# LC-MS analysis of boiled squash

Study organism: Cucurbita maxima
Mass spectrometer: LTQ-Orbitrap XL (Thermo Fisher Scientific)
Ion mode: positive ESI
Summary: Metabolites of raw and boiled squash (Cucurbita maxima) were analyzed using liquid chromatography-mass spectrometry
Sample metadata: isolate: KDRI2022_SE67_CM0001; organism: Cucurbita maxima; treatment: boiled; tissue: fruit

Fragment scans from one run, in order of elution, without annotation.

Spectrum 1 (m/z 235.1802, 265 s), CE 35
m/e          rel_int
=========================
86.0559      1000
87.1422      58

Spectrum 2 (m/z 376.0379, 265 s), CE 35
m/e          rel_int
=========================
307.9121     1000
309.0039     73

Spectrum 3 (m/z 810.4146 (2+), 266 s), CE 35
m/e          rel_int
=========================
736.3434     1000
737.0686     854
680.0169     811
1164.4816    318
722.8257     247
1165.5701    191
788.5628     176
787.7789     148
1221.5947    148
1065.5106    140

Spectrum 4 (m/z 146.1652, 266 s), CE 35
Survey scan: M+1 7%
m/e          rel_int
=========================
129.1044     1000
72.0421      575
75.0198      246
112.0684     194
58.0499      44

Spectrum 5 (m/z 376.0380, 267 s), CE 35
m/e          rel_int
=========================
307.9619     1000
308.9648     82

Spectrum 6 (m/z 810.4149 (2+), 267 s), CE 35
m/e          rel_int
=========================
736.4003     1000
680.0801     921
737.0321     704
1164.4410    303
788.0569     282
722.6531     247
1165.5204    199
1221.4548    145
1065.4314    136
666.5455     130

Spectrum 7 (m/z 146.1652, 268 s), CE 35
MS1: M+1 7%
m/e          rel_int
=========================
129.0866     1000
72.0459      583
75.0065      247
112.0835     187
58.0380      42
136.9033     21

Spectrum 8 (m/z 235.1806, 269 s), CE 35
m/e          rel_int
=========================
86.0624      1000
87.1385      52

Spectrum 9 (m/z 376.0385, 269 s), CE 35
m/e          rel_int
=========================
307.9420     1000
309.0067     44

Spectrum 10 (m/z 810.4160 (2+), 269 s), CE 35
m/e          rel_int
=========================
736.5634     1000
679.7567     324
680.5223     302
1164.4840    199
788.1074     164
722.5677     145
1165.5659    134
737.3740     126
1065.4868    99
665.8481     92

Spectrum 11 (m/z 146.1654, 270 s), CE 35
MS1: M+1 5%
m/e          rel_int
=========================
129.1207     1000
72.0528      601
75.0283      258
112.0983     203
128.1712     56
100.8691     38
58.0864      37

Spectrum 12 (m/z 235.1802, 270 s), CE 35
m/e          rel_int
=========================
86.0595      1000
87.0207      47

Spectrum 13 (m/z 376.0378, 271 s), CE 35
m/e          rel_int
=========================
307.9612     1000
309.0645     79

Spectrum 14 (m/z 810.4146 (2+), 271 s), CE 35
m/e          rel_int
=========================
736.6492     1000
680.0638     624
1164.4965    220
722.6170     158
1165.5310    112
736.0138     110
788.6602     109
737.4552     108
787.8411     104
665.7748     103

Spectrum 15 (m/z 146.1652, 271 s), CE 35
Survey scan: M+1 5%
m/e          rel_int
=========================
129.0867     1000
72.0240      542
75.0051      204
112.0373     168
101.0249     36
118.0259     36
114.1035     26
87.0945      26
98.1093      24
104.0863     24

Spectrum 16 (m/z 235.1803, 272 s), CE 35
m/e          rel_int
=========================
86.0414      1000
87.0857      53

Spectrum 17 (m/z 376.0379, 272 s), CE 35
m/e          rel_int
=========================
307.9745     1000
308.9858     73

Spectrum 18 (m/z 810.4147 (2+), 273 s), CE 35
m/e          rel_int
=========================
736.5620     1000
679.8394     334
680.5376     251
1164.4624    193
666.1199     142
788.1191     141
737.4918     113
1165.5508    100
722.3941     95
1221.5416    92

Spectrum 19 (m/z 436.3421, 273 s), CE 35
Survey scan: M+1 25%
m/e          rel_int
=========================
390.9157     1000
392.1544     71
250.1412     43
149.0789     38
249.1246     20

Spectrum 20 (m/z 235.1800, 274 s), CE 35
m/e          rel_int
=========================
86.0607      1000
87.0413      57

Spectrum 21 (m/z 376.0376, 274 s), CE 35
m/e          rel_int
=========================
307.9483     1000
308.9740     77

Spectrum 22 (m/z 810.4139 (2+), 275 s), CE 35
m/e          rel_int
=========================
736.4965     1000
679.8366     388
680.5820     289
1164.4508    206
788.1083     202
737.4624     161
666.0634     139
1065.4204    105
1165.5073    98
1221.5811    83

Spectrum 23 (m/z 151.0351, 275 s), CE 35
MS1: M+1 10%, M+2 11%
m/e          rel_int
=========================
110.0820     1000
127.9353     53

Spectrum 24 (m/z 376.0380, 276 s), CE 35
m/e          rel_int
=========================
307.9583     1000
309.0245     76

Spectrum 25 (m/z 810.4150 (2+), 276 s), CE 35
m/e          rel_int
=========================
736.5564     1000
680.5126     344
679.7924     334
1164.5229    232
666.1993     167
722.5820     154
737.4694     142
1165.5146    104
1065.4374    101
788.5636     89

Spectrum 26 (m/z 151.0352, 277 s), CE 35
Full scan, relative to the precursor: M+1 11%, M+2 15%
m/e          rel_int
=========================
110.0697     1000
127.9504     58

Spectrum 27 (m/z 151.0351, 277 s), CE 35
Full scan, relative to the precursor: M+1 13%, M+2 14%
m/e          rel_int
=========================
110.0125     1000
127.8874     54
110.9856     51

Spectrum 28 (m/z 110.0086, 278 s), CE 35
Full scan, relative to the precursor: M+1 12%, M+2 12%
m/e          rel_int
=========================
65.9817      1000
81.9831      575
66.9741      363
68.9214      237
83.0819      215
70.0507      59

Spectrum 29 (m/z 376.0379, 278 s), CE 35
m/e          rel_int
=========================
307.9206     1000
308.9458     76

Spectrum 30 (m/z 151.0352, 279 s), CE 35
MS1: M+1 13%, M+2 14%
m/e          rel_int
=========================
109.9692     1000
111.0294     81
127.9172     74

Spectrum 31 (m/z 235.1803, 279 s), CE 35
m/e          rel_int
=========================
86.0748      1000
87.0485      51

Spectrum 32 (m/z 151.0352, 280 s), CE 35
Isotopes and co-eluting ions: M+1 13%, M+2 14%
m/e          rel_int
=========================
111.9979     1000
129.9062     88

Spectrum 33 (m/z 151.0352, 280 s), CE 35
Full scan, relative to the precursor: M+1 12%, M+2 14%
m/e          rel_int
=========================
109.9540     1000
111.0447     107
127.9021     71

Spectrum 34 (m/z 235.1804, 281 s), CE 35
m/e          rel_int
=========================
86.0534      1000
87.0527      58

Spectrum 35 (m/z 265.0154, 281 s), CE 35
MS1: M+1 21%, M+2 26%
m/e          rel_int
=========================
223.9451     1000
241.8116     242
241.1976     48

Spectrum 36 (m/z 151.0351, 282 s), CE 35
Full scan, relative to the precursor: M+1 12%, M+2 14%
m/e          rel_int
=========================
109.9721     1000
110.9791     64
127.8482     63

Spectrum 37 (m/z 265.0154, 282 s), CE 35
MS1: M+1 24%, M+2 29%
m/e          rel_int
=========================
223.8920     1000
241.7010     287
225.0331     26

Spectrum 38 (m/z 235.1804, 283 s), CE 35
m/e          rel_int
=========================
86.0606      1000

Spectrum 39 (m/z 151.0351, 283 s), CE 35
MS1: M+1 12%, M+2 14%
m/e          rel_int
=========================
109.9604     1000
110.9860     82
127.8946     74

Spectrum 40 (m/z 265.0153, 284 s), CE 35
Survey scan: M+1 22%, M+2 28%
m/e          rel_int
=========================
223.9596     1000
241.6913     284
224.9008     60

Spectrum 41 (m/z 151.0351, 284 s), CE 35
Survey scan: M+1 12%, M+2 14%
m/e          rel_int
=========================
111.9059     1000
129.8479     78

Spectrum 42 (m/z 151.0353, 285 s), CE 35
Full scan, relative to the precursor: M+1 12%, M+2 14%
m/e          rel_int
=========================
109.9791     1000
111.0268     92
127.8637     78

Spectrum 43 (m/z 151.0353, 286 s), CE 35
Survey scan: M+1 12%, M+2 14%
m/e          rel_int
=========================
111.9293     1000
130.0511     69

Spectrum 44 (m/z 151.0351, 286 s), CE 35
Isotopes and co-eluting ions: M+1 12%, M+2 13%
m/e          rel_int
=========================
110.0257     1000
111.0269     101
127.8784     73

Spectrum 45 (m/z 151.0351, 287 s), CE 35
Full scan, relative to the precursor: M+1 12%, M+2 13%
m/e          rel_int
=========================
111.9915     1000
129.8607     87
111.1396     51

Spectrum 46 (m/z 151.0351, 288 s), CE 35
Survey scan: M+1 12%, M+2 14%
m/e          rel_int
=========================
109.9958     1000
110.9865     109
127.9183     63

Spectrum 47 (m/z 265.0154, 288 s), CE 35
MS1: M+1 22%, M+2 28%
m/e          rel_int
=========================
223.9040     1000
241.6728     263
225.0002     24

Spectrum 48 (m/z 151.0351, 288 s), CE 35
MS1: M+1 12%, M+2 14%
m/e          rel_int
=========================
111.9432     1000
129.8928     71

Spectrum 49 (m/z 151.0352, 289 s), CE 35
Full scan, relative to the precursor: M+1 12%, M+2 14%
m/e          rel_int
=========================
109.9988     1000
111.0673     91
127.8648     76

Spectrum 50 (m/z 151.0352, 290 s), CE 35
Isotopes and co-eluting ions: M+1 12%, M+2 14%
m/e          rel_int
=========================
111.9047     1000
130.0259     62

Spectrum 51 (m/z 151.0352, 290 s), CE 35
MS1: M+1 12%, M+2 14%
m/e          rel_int
=========================
110.0575     1000
111.0157     54
127.9283     52

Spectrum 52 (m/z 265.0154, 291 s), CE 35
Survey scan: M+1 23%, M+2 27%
m/e          rel_int
=========================
223.8951     1000
241.7167     273
225.0231     44

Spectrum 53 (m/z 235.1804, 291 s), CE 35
m/e          rel_int
=========================
86.0690      1000

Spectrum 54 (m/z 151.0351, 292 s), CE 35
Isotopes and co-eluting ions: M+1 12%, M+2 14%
m/e          rel_int
=========================
109.9678     1000
111.0038     95
127.9101     71

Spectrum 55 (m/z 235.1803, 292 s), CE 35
m/e          rel_int
=========================
86.0218      1000
217.2323     79

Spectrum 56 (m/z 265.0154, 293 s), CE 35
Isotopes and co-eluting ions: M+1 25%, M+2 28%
m/e          rel_int
=========================
223.9353     1000
241.6802     282

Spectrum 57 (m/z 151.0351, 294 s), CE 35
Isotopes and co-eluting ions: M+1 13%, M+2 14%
m/e          rel_int
=========================
109.9747     1000
110.9857     90
127.9154     71

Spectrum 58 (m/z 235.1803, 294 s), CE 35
m/e          rel_int
=========================
86.0336      1000
217.1686     70

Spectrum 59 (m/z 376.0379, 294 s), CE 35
m/e          rel_int
=========================
307.9952     1000

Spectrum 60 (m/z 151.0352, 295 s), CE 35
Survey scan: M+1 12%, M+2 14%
m/e          rel_int
=========================
110.0063     1000
110.9742     89
127.9467     76

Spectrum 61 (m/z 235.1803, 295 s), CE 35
m/e          rel_int
=========================
86.0716      1000
217.1441     66
87.0293      52

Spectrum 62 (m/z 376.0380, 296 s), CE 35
m/e          rel_int
=========================
307.9615     1000

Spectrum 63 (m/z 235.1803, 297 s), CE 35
m/e          rel_int
=========================
86.0422      1000
87.0580      58
217.1302     50

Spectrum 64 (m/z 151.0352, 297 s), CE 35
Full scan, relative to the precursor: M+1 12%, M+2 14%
m/e          rel_int
=========================
110.0101     1000
110.9914     64
127.9046     56

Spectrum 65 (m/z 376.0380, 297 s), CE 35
m/e          rel_int
=========================
307.9481     1000
308.9774     48

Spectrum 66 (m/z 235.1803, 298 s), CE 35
m/e          rel_int
=========================
86.0466      1000
87.0300      49
217.1810     41

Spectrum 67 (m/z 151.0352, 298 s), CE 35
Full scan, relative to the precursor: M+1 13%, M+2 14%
m/e          rel_int
=========================
110.0067     1000
127.8792     60
110.9695     53

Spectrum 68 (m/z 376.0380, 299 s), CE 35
m/e          rel_int
=========================
307.9308     1000
308.9315     77

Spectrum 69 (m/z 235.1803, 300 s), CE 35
m/e          rel_int
=========================
86.0390      1000
87.1099      49
217.2434     29

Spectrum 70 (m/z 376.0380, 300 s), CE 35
m/e          rel_int
=========================
307.9427     1000
309.0339     49

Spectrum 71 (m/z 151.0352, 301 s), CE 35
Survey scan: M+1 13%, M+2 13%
m/e          rel_int
=========================
109.9993     1000
127.9363     51
111.0614     50

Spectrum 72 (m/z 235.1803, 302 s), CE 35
m/e          rel_int
=========================
86.0786      1000
87.0947      55

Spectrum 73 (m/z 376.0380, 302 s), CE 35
m/e          rel_int
=========================
307.9971     1000
309.0417     67

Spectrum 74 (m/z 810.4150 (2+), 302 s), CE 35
m/e          rel_int
=========================
737.0444     1000
736.3804     956
679.8823     637
680.5721     464
1164.4841    340
788.1120     301
722.6603     276
666.1083     245
1165.5569    192
1065.4510    158

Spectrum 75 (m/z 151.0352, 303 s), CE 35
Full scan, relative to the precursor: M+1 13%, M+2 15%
m/e          rel_int
=========================
110.1016     1000
127.8919     60

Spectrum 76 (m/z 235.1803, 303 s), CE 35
m/e          rel_int
=========================
86.0762      1000
87.1352      51

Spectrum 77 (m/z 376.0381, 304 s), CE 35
m/e          rel_int
=========================
307.9420     1000
309.0128     70

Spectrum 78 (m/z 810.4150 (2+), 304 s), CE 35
m/e          rel_int
=========================
736.5408     1000
680.0720     569
1164.5798    203
788.0950     178
737.4495     161
666.0607     151
1165.5348    117
722.3726     98
1221.5317    95
723.2611     92

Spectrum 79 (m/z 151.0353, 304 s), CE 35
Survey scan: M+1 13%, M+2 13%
m/e          rel_int
=========================
109.9532     1000
127.9543     63

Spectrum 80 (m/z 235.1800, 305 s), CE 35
m/e          rel_int
=========================
86.0147      1000
87.0600      53
217.1501     25

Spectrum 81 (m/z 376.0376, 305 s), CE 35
m/e          rel_int
=========================
307.9223     1000
308.9482     65

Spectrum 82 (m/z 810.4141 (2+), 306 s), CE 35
m/e          rel_int
=========================
736.2863     1000
737.0790     847
679.8659     502
680.5899     419
1164.4994    300
722.6464     229
666.1347     200
1165.5763    153
1221.5397    150
1065.4941    144

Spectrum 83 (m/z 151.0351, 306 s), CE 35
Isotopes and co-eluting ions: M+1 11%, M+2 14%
m/e          rel_int
=========================
109.9730     1000
127.9067     73

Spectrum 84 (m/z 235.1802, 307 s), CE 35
m/e          rel_int
=========================
86.0460      1000
87.0407      53
217.1548     30

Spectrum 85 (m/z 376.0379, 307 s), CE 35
m/e          rel_int
=========================
307.9408     1000
308.9636     67

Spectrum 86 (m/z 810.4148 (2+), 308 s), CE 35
m/e          rel_int
=========================
736.3229     1000
737.0640     775
679.8434     598
680.5400     410
1164.5277    310
788.0286     232
666.0468     225
1165.5126    156
1221.4851    135
723.0672     131

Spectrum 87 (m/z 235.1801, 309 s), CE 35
m/e          rel_int
=========================
86.0577      1000
87.0705      53
217.1102     29

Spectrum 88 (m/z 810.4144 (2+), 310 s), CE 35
m/e          rel_int
=========================
736.4863     1000
679.9654     545
1164.5298    238
788.0404     176
722.5488     141
1221.5380    121
665.8441     103
1065.4561    94
793.4856     78
727.7407     74

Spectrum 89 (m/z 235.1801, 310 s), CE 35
m/e          rel_int
=========================
86.0140      1000
87.1312      56

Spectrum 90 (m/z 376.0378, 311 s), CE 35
m/e          rel_int
=========================
307.9151     1000
308.9886     53

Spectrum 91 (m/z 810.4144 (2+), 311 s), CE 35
m/e          rel_int
=========================
736.5372     1000
679.7929     440
1164.4718    238
787.9875     176
722.4968     159
666.0597     154
680.4064     152
1221.4741    127
1065.4257    100
793.1443     85

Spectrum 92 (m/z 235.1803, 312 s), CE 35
m/e          rel_int
=========================
86.0512      1000
87.0516      57

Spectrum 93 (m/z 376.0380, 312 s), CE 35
m/e          rel_int
=========================
308.0045     1000
308.8852     74

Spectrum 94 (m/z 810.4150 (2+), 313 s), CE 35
m/e          rel_int
=========================
736.4752     1000
679.9102     541
1164.4871    260
787.9930     220
722.5550     143
665.8095     126
1065.4524    118
1221.5619    113
793.5358     74
801.7068     59

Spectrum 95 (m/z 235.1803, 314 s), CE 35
m/e          rel_int
=========================
86.0368      1000
87.0815      50

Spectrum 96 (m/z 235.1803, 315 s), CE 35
m/e          rel_int
=========================
86.0086      1000
87.0833      49

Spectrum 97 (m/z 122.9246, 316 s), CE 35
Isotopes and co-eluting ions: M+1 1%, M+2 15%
m/e          rel_int
=========================
95.0732      1000
106.0496     865
103.9459     823
82.0230      790
77.1037      474
79.0349      466
80.9916      286
105.0470     251
97.0805      154
73.0448      123

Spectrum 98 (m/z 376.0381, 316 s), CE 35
m/e          rel_int
=========================
307.9686     1000
207.0754     40

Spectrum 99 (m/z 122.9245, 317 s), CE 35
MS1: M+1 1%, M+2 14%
m/e          rel_int
=========================
90.2095      1000
104.0797     627
96.9797      226
94.9295      172

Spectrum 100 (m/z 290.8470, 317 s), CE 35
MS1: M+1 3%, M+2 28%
m/e          rel_int
=========================
206.8835     1000
122.9316     38
